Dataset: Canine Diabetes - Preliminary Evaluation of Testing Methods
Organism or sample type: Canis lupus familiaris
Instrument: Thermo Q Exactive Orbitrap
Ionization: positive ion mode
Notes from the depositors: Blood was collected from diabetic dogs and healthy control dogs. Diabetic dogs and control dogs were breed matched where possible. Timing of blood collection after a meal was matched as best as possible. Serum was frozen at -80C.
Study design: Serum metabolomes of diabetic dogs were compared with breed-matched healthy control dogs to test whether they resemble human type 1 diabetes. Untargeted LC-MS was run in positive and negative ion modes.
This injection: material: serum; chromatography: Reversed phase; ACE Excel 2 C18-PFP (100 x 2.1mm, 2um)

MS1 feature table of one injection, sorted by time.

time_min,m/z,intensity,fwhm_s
0.69,536.7124,2.0e5,1
0.69,478.7529,2.0e5,2
0.69,135.9769,1.8e5,1
0.69,179.0899,1.0e6,1
0.69,134.0186,8.9e5,1
0.69,154.8800,7.2e5,2
0.69,185.9597,6.0e5,2
0.69,214.0559,4.6e5,1
0.69,138.0523,2.6e5,1
0.69,303.0432,2.4e5,1
0.69,305.9597,2.2e5,1
0.69,183.1101,2.0e5,1
0.69,165.9873,2.0e5,2
0.69,150.0134,1.3e6,2
0.69,211.1411,1.2e6,1
0.69,177.0244,9.5e5,2
0.69,271.0393,8.6e5,1
0.69,237.9722,3.5e5,1
0.69,257.9982,3.5e5,1
0.69,558.6377,3.0e5,2
0.69,104.9922,2.2e5,1
0.69,259.0276,1.8e5,1
0.70,430.6954,1.4e6,1
0.70,270.7968,1.2e6,2
0.70,370.7399,1.1e6,1
0.70,128.0315,1.1e6,1
0.70,116.0704,1.0e6,1
0.70,274.7909,9.7e5,2
0.70,490.6507,9.3e5,1
0.70,212.8385,8.9e5,2
0.70,214.8356,8.7e5,2
0.70,376.7310,8.2e5,1
0.70,434.6891,8.2e5,1
0.70,428.6981,7.9e5,1
0.70,330.7522,7.4e5,1
0.70,488.6536,7.1e5,1
0.70,388.7107,7.0e5,1
0.70,76.0393,6.6e5,2
0.70,390.7072,6.3e5,1
0.70,548.6094,5.7e5,1
0.70,130.0973,5.5e5,1
0.70,492.6477,5.5e5,1
0.70,446.6686,5.1e5,1
0.70,448.6658,4.6e5,1
0.70,328.7552,4.3e5,1
0.70,328.9976,4.2e5,1
0.70,216.2067,4.0e5,1
0.70,386.7138,3.3e5,1
0.70,378.7276,2.7e5,1
0.70,216.8330,2.6e5,2
0.70,158.0916,2.2e5,1
0.70,276.7880,1.8e5,1
0.70,494.8412,1.4e6,1
0.70,176.1152,1.2e6,1
0.70,492.8438,8.5e5,1
0.70,130.0862,8.5e5,1
0.70,157.0734,8.0e5,1
0.70,496.8392,8.0e5,1
0.70,285.9013,7.7e5,1
0.70,109.0757,5.3e5,1
0.70,343.8601,5.0e5,1
0.70,345.8568,4.2e5,1
0.70,70.0649,4.1e5,1
0.70,171.0164,3.6e5,1
0.70,403.8154,2.6e5,1
0.70,461.7747,2.4e5,1
0.70,401.8197,1.8e5,1
0.70,227.9432,9.4e5,1
0.70,380.9210,7.6e5,1
0.70,322.9624,6.2e5,1
0.70,287.8993,5.9e5,1
0.70,221.9879,4.3e5,1
0.70,499.0319,4.0e5,1
0.70,229.9405,3.9e5,1
0.70,364.9152,3.5e5,1
0.70,334.9420,3.4e5,1
0.70,308.9531,3.1e5,1
0.70,316.9837,3.0e5,1
0.70,366.9121,2.7e5,1
0.70,371.1023,2.0e5,1
0.71,350.0485,1.1e6,1
0.71,306.9564,6.8e5,1
0.71,408.0063,6.3e5,1
0.71,207.0127,4.6e5,2
0.71,124.8970,3.7e5,1
0.71,410.0031,2.6e5,1
0.71,171.9807,2.1e5,1
0.71,150.0755,1.4e6,2
0.71,244.0784,9.3e5,3
0.71,271.0774,5.7e5,1
0.71,214.0566,5.2e5,1
0.71,172.0572,5.1e5,2
0.71,262.0880,3.0e5,1
0.71,328.0656,2.9e5,1
0.71,316.0543,2.4e5,1
0.71,265.0682,8.2e5,1
0.71,221.0630,4.9e5,2
0.71,116.0524,2.2e5,1
0.72,205.0672,1.1e6,2
0.72,114.5621,7.5e5,1
0.72,115.0753,5.4e5,12
0.72,157.1220,2.7e5,2
0.72,81.0441,2.4e5,1
0.72,288.0743,2.4e5,1
0.72,134.0447,2.3e5,2
0.72,121.0623,2.1e5,2
0.72,168.0649,5.8e5,2
0.72,96.0675,4.4e5,1
0.72,167.0215,2.9e5,2
0.72,205.1281,2.8e5,1
0.72,349.1208,5.5e5,2
0.72,289.0907,5.3e5,2
0.72,343.1226,4.6e5,1
0.72,88.0392,3.7e5,2
0.72,222.0966,3.2e5,2
0.72,91.0389,3.1e5,1
0.72,81.0334,2.9e5,3
0.73,290.0746,1.3e6,2
0.73,99.0439,1.2e6,3
0.73,204.0857,1.2e6,2
0.73,315.1267,8.9e5,1
0.73,115.0387,6.0e5,3
0.73,380.1065,3.7e5,1
0.73,186.0747,3.6e5,4
0.73,360.1487,3.1e5,2
0.73,210.0865,3.0e5,1
0.73,413.0835,2.8e5,1
0.73,183.0854,2.5e5,2
0.73,162.0755,2.4e5,2
0.73,342.1380,1.2e6,2
0.73,101.0708,1.1e6,2
0.73,247.0592,7.7e5,1
0.73,157.1700,6.9e5,2
0.73,181.0896,2.5e5,3
0.73,111.0803,2.0e5,5
0.73,125.0593,1.9e5,2
0.73,229.0487,5.3e5,2
0.73,357.1063,4.9e5,1
0.73,224.1126,3.7e5,3
0.73,247.0413,3.3e5,2
0.73,337.1711,1.9e5,1
0.74,407.0749,4.1e5,2
0.74,73.0283,1.9e5,1
0.74,263.0722,4.1e5,2
0.74,219.1328,3.3e5,2
0.74,409.1113,2.7e5,2
0.74,141.0907,2.6e5,5
0.74,468.1397,3.2e5,2
0.74,296.0652,5.0e5,2
0.74,263.0848,4.3e5,2
0.75,170.0419,1.4e6,3
0.75,245.0735,1.2e6,2
0.75,240.1310,5.6e5,2
0.75,212.1023,3.7e5,2
0.75,332.2163,2.4e5,1
0.75,205.1540,9.5e5,2
0.75,149.0634,8.7e5,3
0.75,263.1105,8.3e5,2
0.75,122.0691,7.5e5,3
0.75,309.1282,4.6e5,3
0.75,238.1176,4.3e5,2
0.75,445.0848,2.3e5,3
0.75,376.0830,1.8e5,1
0.75,178.1070,4.9e5,1
0.75,95.0600,4.3e5,2
0.75,121.5698,1.9e5,3
0.76,120.1017,6.1e5,2
0.76,302.1335,6.0e5,1
0.76,255.1305,1.9e5,1
0.76,214.0582,1.0e6,1
0.76,353.0799,9.9e5,1
0.76,331.0971,3.8e5,2
0.76,363.1295,3.5e5,1
0.76,358.2074,5.2e5,1
0.76,83.0215,4.8e5,4
0.76,289.1498,2.9e5,2
0.76,192.0238,1.8e5,2
0.77,305.1131,1.3e6,1
0.77,164.1278,1.1e6,1
0.77,315.1628,7.0e5,1
0.77,315.2015,5.8e5,1
0.77,74.0232,4.1e5,2
0.77,308.2167,4.0e5,1
0.77,337.1833,3.8e5,1
0.77,373.1793,2.2e5,1
0.77,210.0164,8.8e5,2
0.77,265.0220,4.9e5,3
0.77,276.2271,4.5e5,1
0.77,357.0694,2.6e5,2
0.77,255.1067,2.5e5,1
0.77,70.0649,1.9e5,1
0.77,144.9919,1.8e5,2
0.77,149.0265,1.1e6,3
0.77,201.9833,7.1e5,3
0.77,281.2059,4.6e5,1
0.77,273.1200,4.2e5,1
0.77,113.0709,3.9e5,2
0.77,177.0992,2.8e5,2
0.77,171.1486,2.0e5,3
0.78,75.0440,1.2e6,2
0.78,119.0336,8.8e5,2
0.78,182.9501,2.0e5,1
0.78,146.0811,5.9e5,2
0.78,75.0263,2.1e5,2
0.78,296.0461,1.9e5,1
0.78,269.0532,1.9e5,1
0.78,177.0066,1.0e6,2
0.78,129.0907,4.5e5,23
0.78,310.1123,4.4e5,3
0.78,156.0358,3.8e5,1
0.78,365.1039,2.7e5,2
0.78,128.0702,2.5e5,5
0.78,112.0278,2.3e5,1
0.78,238.9906,2.3e5,2
0.78,86.0599,2.0e5,3
0.78,130.5252,2.0e5,1
0.78,113.0960,1.9e5,2
0.79,143.1064,3.4e5,21
0.79,104.5279,3.2e5,1
0.79,208.0812,3.0e5,2
0.79,203.0145,5.0e5,2
0.79,284.1333,3.7e5,2
0.79,192.9789,2.8e5,2
0.79,289.0447,2.7e5,1
0.80,79.0178,6.2e5,2
0.80,145.0260,6.0e5,1
0.80,113.0324,3.6e5,2
0.80,469.3210,4.7e5,1
0.80,95.5227,4.6e5,2
0.80,491.3030,4.6e5,1
0.80,131.0559,4.2e5,2
0.80,99.0552,3.8e5,19
0.80,243.0032,8.6e5,2
0.80,195.5988,4.8e5,1
0.80,113.0233,4.0e5,84
0.80,160.0478,3.2e5,2
0.81,178.0244,4.5e5,2
0.81,202.0381,4.1e5,2
0.81,137.5265,9.2e5,2
0.81,70.0125,4.0e5,2
0.81,222.0963,2.9e5,1
0.81,119.5156,2.8e5,1
0.81,189.0337,2.8e5,2
0.81,102.0913,2.6e5,2
0.81,254.1377,2.4e5,1
0.81,105.0675,9.5e5,2
0.81,126.0524,5.0e5,2
0.81,188.0224,4.3e5,2
0.81,148.0340,2.2e5,1
0.82,115.0867,5.1e5,1
0.82,191.1020,6.4e5,2
0.82,249.0273,5.0e5,2
0.82,173.0416,4.9e5,2
0.82,100.0288,2.3e5,3
0.82,129.0546,1.3e6,4
0.82,139.5308,8.2e5,6
0.82,81.5205,5.8e5,2
0.82,192.0460,2.3e5,1
0.83,143.0412,7.4e5,2
0.83,134.0445,6.6e5,2
0.83,156.0262,2.5e5,2
0.83,264.9996,2.3e5,2
0.83,306.0920,2.0e5,1
0.83,118.0501,1.1e6,1
0.83,275.1340,1.0e6,2
0.83,246.1807,5.1e5,2
0.83,113.0597,4.2e5,24
0.83,140.5383,3.6e5,2
0.83,204.0294,3.5e5,2
0.83,123.0436,1.8e5,3
0.83,231.0104,9.8e5,2
0.83,131.5332,9.4e5,3
0.83,226.0549,8.5e5,3
0.83,172.9560,4.3e5,7
0.83,191.0181,3.3e5,3
0.83,111.0550,3.2e5,2
0.83,177.0865,2.3e5,2
0.83,124.5255,2.2e5,1
0.83,83.0491,1.8e5,2
0.84,114.0549,4.2e5,3
0.84,149.9400,3.5e5,4
0.84,133.0494,3.4e5,3
0.84,191.1496,1.2e6,2
0.84,266.1227,7.5e5,2
0.84,165.0755,6.0e5,3
0.84,147.0649,5.6e5,6
0.84,137.0805,1.3e6,2
0.84,151.0391,4.3e5,3
0.84,159.0620,4.1e5,2
0.84,111.0438,3.4e5,8
0.84,122.5278,2.7e5,3
0.84,131.9296,2.6e5,9
0.84,117.5359,2.6e5,2
0.84,141.0907,2.6e5,16
0.84,188.0346,2.1e5,2
0.84,215.9950,1.9e5,2
0.85,182.1018,8.9e5,3
0.85,160.0342,4.6e5,2
0.85,211.0431,4.4e5,2
0.85,119.0696,3.9e5,2
0.85,242.1125,3.3e5,2
0.85,247.1392,2.0e5,1
0.85,180.0683,1.9e5,2
0.85,155.1062,1.8e5,2
0.85,134.0266,5.1e5,2
0.85,200.0226,4.7e5,2
0.85,205.0815,4.6e5,2
0.85,235.0917,2.6e5,2
0.85,257.0733,6.1e5,1
0.86,246.1440,8.8e5,2
0.86,147.0219,5.4e5,2
0.86,88.0756,4.3e5,6
0.86,130.5253,3.8e5,3
0.86,365.1047,2.9e5,2
0.86,198.0250,2.3e5,2
0.86,143.5263,2.1e5,2
0.86,334.2325,1.2e6,1
0.86,103.0500,5.5e5,3
0.86,127.1116,1.9e5,5
0.86,157.5365,1.9e5,2
0.86,360.1489,1.8e5,2
0.86,168.0485,1.8e5,2
0.86,200.0437,1.8e5,1
0.86,239.1358,4.6e5,2
0.86,109.0810,3.3e5,2
0.87,159.1125,8.2e5,2
0.87,142.0861,5.6e5,2
0.87,161.0918,5.5e5,2
0.87,111.0803,2.1e5,4
0.87,80.0599,2.0e5,2
0.87,84.0443,1.8e5,16
0.87,254.1490,9.4e5,2
0.87,125.0957,2.6e5,5
0.87,112.0617,2.1e5,2
0.87,144.9918,2.1e5,15
0.87,70.0125,9.2e5,1
0.87,106.0859,5.3e5,2
0.87,348.2233,2.8e5,2
0.87,181.1538,2.5e5,1
0.87,98.9841,2.3e5,6
0.88,104.0342,2.1e5,2
0.88,98.0574,4.9e5,2
0.88,138.0788,4.3e5,2
0.88,285.1272,5.7e5,2
0.88,183.0756,3.8e5,2
0.88,266.1639,1.9e5,1
0.89,216.0288,6.1e5,2
0.89,170.0321,2.4e5,2
0.89,143.9585,2.0e5,4
0.89,72.0552,7.1e5,2
0.89,87.0785,4.7e5,2
0.90,276.1183,1.2e6,2
0.90,245.1348,1.3e6,2
0.90,70.0126,1.1e6,2
0.90,81.5205,9.7e5,17
0.90,231.1445,3.6e5,2
0.90,111.0391,2.6e5,4
0.91,130.0863,5.3e5,4
0.91,90.0912,5.1e5,1
0.91,131.0816,3.2e5,2
0.91,173.0917,7.3e5,3
0.91,152.5841,1.8e5,2
0.91,171.0506,9.6e5,2
0.91,249.1060,6.9e5,2
0.91,211.0432,5.7e5,2
0.91,86.0711,2.1e5,1
0.91,267.1167,1.9e5,1
0.91,198.0182,1.9e5,2
0.91,120.0766,1.8e5,5
0.92,70.0126,9.5e5,1
0.92,142.0243,8.2e5,2
0.92,128.5210,4.8e5,2
0.92,143.0563,4.0e5,2
0.92,123.5941,3.3e5,2
0.92,152.0214,2.1e5,1
0.92,127.0863,2.0e5,2
0.92,189.0614,1.3e6,2
0.92,237.1804,4.9e5,2
0.92,130.9654,4.8e5,16
0.92,212.1001,2.4e5,2
0.92,200.9952,2.2e5,11
0.92,140.0288,2.0e5,1
0.92,240.1334,2.0e5,2
0.92,206.0874,5.3e5,2
0.92,143.5261,4.8e5,2
0.92,102.0912,3.6e5,11
0.92,137.5261,3.1e5,2
0.92,186.9557,3.0e5,14
0.92,297.1524,1.9e5,1
0.93,139.9630,3.7e5,15
0.93,92.5222,2.7e5,11
0.93,163.1095,1.4e6,2
0.93,171.9916,3.4e5,16
0.93,88.0392,7.9e5,5
0.93,108.5363,2.6e5,7
0.93,82.0263,2.1e5,11
0.94,98.5119,2.4e5,14
0.94,70.0646,1.8e5,1
0.94,118.0497,3.2e5,3
0.94,177.9793,1.9e5,3
